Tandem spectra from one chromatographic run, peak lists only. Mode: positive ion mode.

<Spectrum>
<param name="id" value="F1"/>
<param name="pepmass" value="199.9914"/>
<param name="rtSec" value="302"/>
<m_z>101.9508 120.9516 122.9492 139.9575 140.9597 156.9597 158.9707 160.9678 174.9746 176.9809</m_z>
<intensity>35 18 19 18 100 22 32 17 27 56</intensity>
</Spectrum>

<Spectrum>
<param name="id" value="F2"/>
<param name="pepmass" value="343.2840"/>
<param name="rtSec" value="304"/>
<m_z>95.0873 109.1044 165.0875 202.1025 203.9173 205.0785 206.0658 240.2346 243.1375 247.0821</m_z>
<intensity>15 13 19 14 14 16 15 100 17 15</intensity>
</Spectrum>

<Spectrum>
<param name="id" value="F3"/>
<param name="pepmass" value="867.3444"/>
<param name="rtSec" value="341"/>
<m_z>428.9219 437.2030 438.1917 438.2208 453.1670 454.1733 455.1751 518.2886 696.3541 782.9330</m_z>
<intensity>11 18 10 10 100 27 15 10 9 11</intensity>
</Spectrum>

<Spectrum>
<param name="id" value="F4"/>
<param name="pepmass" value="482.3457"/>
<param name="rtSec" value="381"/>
<m_z>104.1077 124.9631 125.0001 182.0382 184.0738 185.0796 226.8965 289.0608 298.8705 395.8493</m_z>
<intensity>100 7 26 7 37 7 7 7 8 8</intensity>
</Spectrum>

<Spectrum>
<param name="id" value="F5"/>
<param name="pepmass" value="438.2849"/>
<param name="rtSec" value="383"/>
<m_z>141.0167 266.2860 284.2946 291.1625 292.1414 357.1458 371.2126 378.2162 385.3205 436.3083</m_z>
<intensity>17 100 21 26 19 18 17 17 17 20</intensity>
</Spectrum>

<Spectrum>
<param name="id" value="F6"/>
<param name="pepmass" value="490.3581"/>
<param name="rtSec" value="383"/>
<m_z>104.1076 129.0448 132.1026 132.9913 139.1277 187.0285 387.1687 433.2794 446.1849 487.3309</m_z>
<intensity>97 67 100 67 68 68 64 64 77 70</intensity>
</Spectrum>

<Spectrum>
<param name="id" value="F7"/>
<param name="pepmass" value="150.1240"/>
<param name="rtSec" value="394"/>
<m_z>120.0809 121.0820 134.0970 135.1047 136.1079 150.1276</m_z>
<intensity>18 4 55 100 14 10</intensity>
</Spectrum>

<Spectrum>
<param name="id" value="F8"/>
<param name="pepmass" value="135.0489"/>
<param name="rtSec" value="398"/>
<m_z>106.0656 115.0603 117.9279 118.0663 119.0740 120.0808 120.1077 121.0883 122.0917 122.1074</m_z>
<intensity>18 16 5 14 15 53 7 100 25 8</intensity>
</Spectrum>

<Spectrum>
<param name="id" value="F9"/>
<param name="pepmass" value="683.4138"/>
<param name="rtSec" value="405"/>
<m_z>135.0025 140.0706 181.0863 184.0712 193.0894 253.1184 423.2161 423.3103 567.2615 621.1400</m_z>
<intensity>89 75 84 96 79 71 70 75 100 73</intensity>
</Spectrum>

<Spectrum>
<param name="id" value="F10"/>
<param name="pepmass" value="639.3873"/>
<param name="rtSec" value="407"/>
<m_z>123.0416 225.1464 265.1346 295.2042 372.1644 425.1839 467.9295 518.1215 527.2988 541.7647</m_z>
<intensity>87 76 71 100 76 84 83 75 78 76</intensity>
</Spectrum>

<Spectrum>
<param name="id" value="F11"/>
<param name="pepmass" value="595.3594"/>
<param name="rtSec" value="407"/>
<m_z>249.9150 298.9637 344.9164 365.2705 410.9019 414.8609 428.9512 494.1648 540.8156 575.4201</m_z>
<intensity>93 88 91 79 98 96 100 86 95 84</intensity>
</Spectrum>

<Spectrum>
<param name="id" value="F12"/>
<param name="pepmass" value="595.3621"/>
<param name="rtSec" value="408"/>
<m_z>107.0458 107.9702 125.0164 181.0836 200.0539 205.1098 279.1855 295.1223 301.1423 498.5852</m_z>
<intensity>85 76 93 78 100 85 85 79 79 97</intensity>
</Spectrum>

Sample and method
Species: Acropora yongei
MS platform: maXis
Study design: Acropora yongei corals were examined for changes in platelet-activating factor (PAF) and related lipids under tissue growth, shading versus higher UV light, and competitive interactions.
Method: C18 UPLC, positive ESI, maXis Q-TOF
Extract: 70% methanol
Material: coral tissue extract
Study: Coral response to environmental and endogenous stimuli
